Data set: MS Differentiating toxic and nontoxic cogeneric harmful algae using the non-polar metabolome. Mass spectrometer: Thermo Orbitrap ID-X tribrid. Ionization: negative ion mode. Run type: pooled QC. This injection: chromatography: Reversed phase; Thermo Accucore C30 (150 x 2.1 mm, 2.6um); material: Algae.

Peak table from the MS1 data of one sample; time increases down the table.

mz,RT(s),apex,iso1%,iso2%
1009.555,336,2.2e5,71,-
1179.941,336,2.1e5,84,35
1152.945,336,1.9e5,-,-
696.472,336,1.8e5,-,-
677.572,336,1.2e5,-,-
1153.943,336,7.1e5,69,26
787.594,336,3.5e5,47,-
745.610,337,3.1e5,46,-
585.473,337,2.2e5,46,-
750.550,337,1.3e5,61,-
1018.513,338,3.9e5,83,25
610.541,338,1.8e5,-,-
681.531,338,1.3e5,-,-
942.661,338,4.0e5,58,34
1088.664,338,2.5e5,70,-
551.506,338,1.3e5,-,-
1860.381,339,4.0e5,138,70
1179.958,339,3.3e5,92,32
535.474,339,1.8e5,43,-
997.693,339,1.5e5,85,-
1121.695,339,2.1e5,90,-
805.620,339,2.1e5,64,-
881.651,339,2.0e5,68,-
1011.571,339,1.3e5,-,-
495.443,339,1.2e5,-,-
611.489,340,5.6e5,38,-
1205.974,340,4.4e5,81,30
293.176,340,4.2e5,-,-
1231.973,340,2.4e5,82,-
1204.977,340,1.7e5,-,-
847.646,340,1.6e5,70,-
745.578,341,3.3e5,53,-
691.661,341,1.6e5,-,-
1353.831,341,1.2e5,65,-
691.552,341,1.2e5,48,-
759.626,341,2.0e5,65,-
737.536,341,1.9e5,55,-
708.578,341,1.8e5,45,-
981.524,341,1.7e5,82,-
595.542,342,3.3e5,43,-
751.584,342,2.4e5,55,-
691.599,342,2.3e5,53,-
705.677,342,1.8e5,56,-
781.543,342,1.8e5,54,-
1032.018,342,1.7e5,63,-
703.661,342,1.4e5,47,-
921.576,342,1.3e5,81,-
727.508,342,1.3e5,-,-
1045.666,342,7.9e5,73,19
639.477,342,5.2e5,36,-
1247.311,342,5.2e5,99,97
593.487,342,4.7e5,46,-
663.629,342,4.6e5,52,-
591.404,342,2.6e5,31,-
542.492,342,2.3e5,-,-
705.512,342,2.1e5,49,-
1374.011,342,1.9e5,123,77
547.399,342,1.7e5,-,-
564.408,342,1.6e5,-,-
807.578,342,1.5e5,81,-
590.408,342,1.4e5,-,-
565.405,343,2.9e5,35,-
731.528,343,2.4e5,70,-
248.961,343,2.4e5,-,-
1491.061,343,1.9e5,63,-
405.017,343,1.9e5,-,-
767.571,343,2.3e5,-,-
845.588,343,1.8e5,81,-
1091.708,343,1.2e5,60,-
891.578,344,2.8e5,-,-
723.484,344,2.5e5,49,-
717.615,344,1.3e5,-,-
1832.051,344,6.1e5,129,106
815.589,344,3.3e5,53,-
1626.065,344,1.3e5,125,-
773.499,344,1.2e5,-,-
799.515,345,1.9e5,-,-
1000.529,346,3.0e5,101,44
628.552,346,1.9e5,-,-
1896.083,346,1.8e5,121,101
961.496,346,1.7e5,57,-
1115.540,346,1.7e5,62,-
691.501,346,1.4e5,-,-
1991.072,346,1.4e5,105,62
1058.507,346,1.4e5,-,-
841.605,347,3.2e5,57,-
1095.522,347,2.2e5,80,-
1080.557,347,1.7e5,93,-
1027.530,347,1.5e5,64,-
705.579,347,4.1e5,44,16
1119.515,348,3.2e5,98,33
1187.503,348,1.5e5,77,-
969.524,348,1.4e5,75,-
988.710,348,3.0e5,72,-
1549.084,348,2.6e5,150,80
678.529,349,7.3e5,42,12
715.533,350,1.2e5,-,-
804.576,351,6.7e5,44,12
600.513,351,3.3e5,41,44
749.605,351,2.4e5,43,-
789.565,351,2.3e5,43,-
921.503,351,2.6e5,62,24
967.509,352,3.4e5,89,-
1576.048,352,2.7e5,89,61
748.503,352,2.3e5,-,-
775.621,352,2.2e5,51,-
173.436,352,1.6e5,-,-
997.678,352,1.2e5,68,-
680.515,352,7.6e5,-,-
682.563,352,7.6e5,42,10
1258.005,352,4.6e5,78,43
248.961,352,3.4e5,-,-
750.550,352,1.9e5,66,-
212.911,352,1.4e5,-,-
1257.008,352,1.4e5,-,-
608.526,352,1.4e5,-,-
1284.004,352,1.3e5,72,-
551.517,353,3.7e5,34,-
397.889,353,1.3e5,-,-
796.540,353,1.3e5,51,-
777.600,353,1.6e5,47,-
1662.872,353,1.4e5,114,56
593.082,353,1.3e5,-,-
1123.711,353,1.3e5,78,-
838.307,354,4.2e5,-,-
827.589,354,1.2e5,-,-
159.975,354,2.2e5,-,-
999.697,354,1.9e5,57,-
708.578,355,1.3e5,-,-
830.592,356,3.3e5,49,-
839.310,356,2.0e5,-,-
1368.731,356,1.3e5,73,-
707.527,356,3.8e5,41,-
775.515,356,1.4e5,56,-
1346.749,357,3.2e5,82,38
1382.749,357,1.5e5,105,40
299.099,357,4.0e5,-,-
997.555,358,2.7e5,67,29
709.562,358,1.8e5,63,-
977.490,358,1.7e5,61,-
633.619,359,4.4e5,48,-
817.656,359,2.6e5,56,-
1255.702,359,2.4e5,104,36
735.578,359,1.3e5,-,-
259.002,360,1.6e5,-,-
341.004,361,1.9e5,-,-
387.026,361,1.7e5,-,-
308.998,361,1.5e5,-,-
647.634,361,1.7e5,-,-
785.536,362,3.4e5,-,-
667.515,362,2.9e5,41,-
663.629,362,2.2e5,-,-
731.527,362,1.7e5,44,-
1063.563,362,2.6e5,57,-
716.552,362,2.5e5,-,-
355.019,362,1.8e5,-,-
337.029,362,1.3e5,-,-
345.104,363,2.3e5,-,-
291.008,363,1.7e5,-,-
786.539,363,1.6e5,-,-
1191.740,364,1.5e5,-,-
487.020,364,1.9e5,-,-
1147.713,365,4.8e5,82,26
719.594,365,3.7e5,46,15
945.647,366,2.7e5,-,-
997.579,366,1.6e5,-,-
791.616,367,2.0e5,54,-
680.515,367,1.8e5,-,-
681.512,367,6.7e5,41,-
655.496,367,5.6e5,41,-
883.667,367,3.9e5,61,18
762.548,367,1.6e5,-,-
654.500,367,1.4e5,-,-
693.531,368,4.3e5,50,16
638.553,368,3.4e5,26,43
566.551,368,3.1e5,44,-
1180.117,368,2.9e5,87,47
946.650,368,1.4e5,-,-
752.531,368,1.3e5,-,-
670.563,368,1.2e5,44,-
629.547,368,4.5e5,39,-
1018.512,368,2.4e5,56,-
898.580,368,1.6e5,45,-
158.975,369,8.1e5,-,-
723.535,369,3.7e5,63,26
723.484,369,3.2e5,34,-
997.583,369,2.9e5,46,-
1576.131,369,2.9e5,126,76
749.499,369,2.5e5,50,-
1431.879,370,3.6e5,102,47
677.545,370,2.3e5,70,-
818.592,370,7.3e5,55,14
1064.566,370,1.3e5,-,-
1124.556,370,1.2e5,-,-
764.566,371,2.6e5,63,-
1962.149,371,2.0e5,122,-
1108.588,371,1.7e5,89,-
1265.672,371,1.5e5,71,-
1143.571,371,1.3e5,-,-
1085.536,371,1.3e5,-,-
1001.543,372,6.2e5,72,36
810.556,372,3.8e5,40,-
1028.561,372,2.6e5,66,-
1121.698,372,1.2e5,-,-
696.578,372,7.6e5,55,10
1396.766,372,5.2e5,66,32
173.435,372,2.3e5,-,-
775.515,372,2.1e5,61,-
707.528,372,1.8e5,54,-
1123.553,372,1.8e5,-,-
599.528,372,1.7e5,-,-
1418.748,372,1.5e5,58,-
1260.752,372,1.4e5,52,-
1161.562,372,1.3e5,95,-
1147.547,373,2.7e5,92,30
1004.543,373,2.2e5,-,-
1074.713,373,1.9e5,-,-
1954.150,373,1.4e5,-,-
1334.750,373,1.3e5,-,-
933.684,373,5.4e5,71,27
1097.731,373,2.0e5,58,25
935.519,374,5.3e5,70,20
1014.726,374,4.5e5,65,25
954.705,374,3.5e5,81,18
1266.793,374,2.8e5,70,32
959.699,374,2.7e5,75,24
881.508,375,3.5e5,76,19
1321.330,375,2.9e5,108,97
276.992,375,1.3e5,-,-
1115.670,375,1.4e5,-,-
715.646,375,1.2e5,-,-
996.676,376,3.8e5,62,27
695.547,377,1.3e5,-,-
1954.063,377,1.7e5,142,-
771.615,378,2.0e5,48,-
1073.710,378,2.6e5,-,-
829.605,378,1.2e5,-,-
1929.982,379,7.3e5,157,-
1101.468,379,5.2e5,72,36
992.488,379,3.9e5,37,10
977.462,379,3.1e5,60,75
1656.031,379,2.7e5,108,104
791.616,379,2.3e5,-,-
1945.977,379,2.0e5,153,-
827.514,379,2.1e5,56,-
1071.473,379,2.0e5,82,59
993.704,380,1.6e5,62,-
825.531,380,5.1e5,55,-
773.630,380,2.5e5,65,21
824.535,380,1.3e5,-,-
1123.713,381,3.3e5,75,30
756.547,381,2.8e5,-,-
1569.039,381,1.4e5,71,-
1481.895,382,1.4e5,124,65
731.528,382,1.5e5,61,-
1147.746,383,6.4e5,69,30
818.592,383,2.3e5,54,-
851.641,383,1.6e5,48,-
1281.831,383,3.2e5,73,33
1348.765,383,1.4e5,60,-
1031.439,384,2.5e5,71,-
1125.549,384,8.2e5,75,36
173.436,384,1.6e5,-,-
1028.561,384,1.4e5,69,-
1001.543,385,5.2e5,72,41
1114.815,385,1.8e5,77,29
170.833,385,1.6e5,-,-
815.626,385,4.5e5,49,-
1071.715,385,2.2e5,74,-
1033.438,386,2.8e5,84,-
1141.685,386,1.7e5,-,-
833.652,387,6.5e5,55,21
719.532,387,3.7e5,44,-
1316.809,387,3.6e5,106,38
1407.879,387,3.4e5,104,52
724.503,387,1.8e5,-,-
1361.963,387,1.7e5,133,-
1580.079,387,1.5e5,130,-
1209.008,387,1.5e5,-,-
859.667,387,6.5e5,55,16
1210.005,387,5.8e5,92,34
1307.847,387,2.8e5,80,-
722.594,387,2.6e5,44,-
1236.004,387,2.0e5,-,-
1025.586,387,1.6e5,86,-
1151.538,387,1.5e5,50,-
673.526,387,1.3e5,-,-
1262.019,388,2.9e5,78,-
975.683,388,2.6e5,61,-
1606.094,388,2.0e5,84,-
1099.725,388,1.5e5,-,-
551.542,388,1.4e5,-,-
987.715,388,1.2e5,-,-
1047.715,388,7.4e5,92,28
710.594,388,6.6e5,53,-
927.469,388,6.1e5,72,37
1455.912,388,5.8e5,91,53
1236.021,388,5.4e5,78,35
1520.104,388,3.4e5,125,83
613.504,388,2.8e5,42,-
947.662,388,1.7e5,89,-
719.583,389,5.7e5,46,-
901.693,389,3.9e5,58,27
248.961,389,3.9e5,-,-
629.491,389,2.0e5,44,-
647.635,389,1.7e5,50,-
579.535,389,1.6e5,-,-
677.645,389,1.6e5,-,-
945.704,389,1.4e5,79,-
467.448,389,1.4e5,49,-
750.518,389,1.4e5,-,-
973.666,389,1.3e5,-,-
1003.712,389,1.3e5,-,-
751.515,389,5.4e5,43,-
1288.035,389,3.9e5,110,43
755.539,389,3.7e5,44,33
949.678,389,3.1e5,64,-
967.689,389,2.0e5,64,-
174.956,389,1.9e5,-,-
1234.044,389,1.7e5,80,-
593.082,389,1.7e5,-,-
745.708,389,1.6e5,-,-
1101.728,389,1.5e5,-,-
876.626,389,1.5e5,-,-
943.689,389,1.4e5,63,-
749.703,389,1.3e5,-,-
925.693,390,7.7e5,83,-
765.568,390,7.1e5,64,-
1262.036,390,5.7e5,64,28
973.679,390,4.2e5,62,-
543.504,390,4.1e5,29,28
1062.065,390,3.5e5,74,-
869.688,390,2.8e5,55,-
745.599,390,2.6e5,-,-
743.677,390,2.6e5,54,-
825.640,390,2.4e5,80,-
851.677,390,1.7e5,-,-
1011.715,390,1.4e5,-,-
747.724,390,1.4e5,73,-
923.662,390,1.4e5,-,-
1275.104,390,1.2e5,-,-
705.677,390,5.2e5,60,22
809.575,390,4.9e5,63,19
951.709,390,3.6e5,62,24
799.646,390,2.6e5,61,-
985.700,390,2.2e5,63,-
779.616,390,2.0e5,-,-
808.578,390,1.8e5,-,-
947.720,390,1.7e5,46,-
761.703,390,1.7e5,50,-
919.689,390,1.6e5,78,-
565.556,390,1.5e5,-,-
713.557,390,1.5e5,-,-
481.463,390,1.4e5,-,-
596.562,390,1.3e5,-,-
1041.704,390,1.2e5,-,-
236.106,390,1.2e5,-,-
877.608,391,4.5e5,42,-
801.662,391,3.6e5,68,-
1084.729,391,3.5e5,93,-
708.547,391,3.3e5,-,-
1039.602,391,2.5e5,70,-
955.545,391,2.4e5,53,-
723.578,391,2.3e5,51,-
665.536,391,1.9e5,-,-
1006.713,391,1.4e5,-,-
619.567,391,1.3e5,-,-
433.012,391,1.2e5,-,-
791.583,391,2.2e5,65,-
1331.847,391,2.0e5,76,49
715.573,391,1.8e5,49,-
921.704,391,1.6e5,85,-
961.638,392,6.2e5,73,23
293.176,392,5.5e5,-,-
907.602,392,3.8e5,45,-
885.683,392,3.0e5,47,-
835.590,392,2.0e5,59,-
911.698,392,1.8e5,-,-
405.071,392,1.7e5,-,-
969.704,392,1.6e5,-,-
963.715,392,1.5e5,-,-
549.527,392,1.4e5,-,-
479.091,392,1.4e5,-,-
719.532,393,3.9e5,33,-
733.543,393,2.7e5,42,-
1099.713,393,2.6e5,74,-
673.526,393,1.3e5,-,-
299.099,393,6.7e5,-,-
1395.348,393,4.4e5,119,-
345.104,393,2.4e5,-,-
757.693,393,1.5e5,-,-
1005.741,393,1.3e5,77,-
1358.747,394,3.0e5,78,28
1125.729,394,2.4e5,53,-
1165.719,394,2.2e5,76,-
667.878,394,1.4e5,65,-
605.551,394,1.3e5,-,-
1022.692,395,4.4e5,77,33
1001.699,395,1.3e5,-,-
763.719,395,1.4e5,-,-
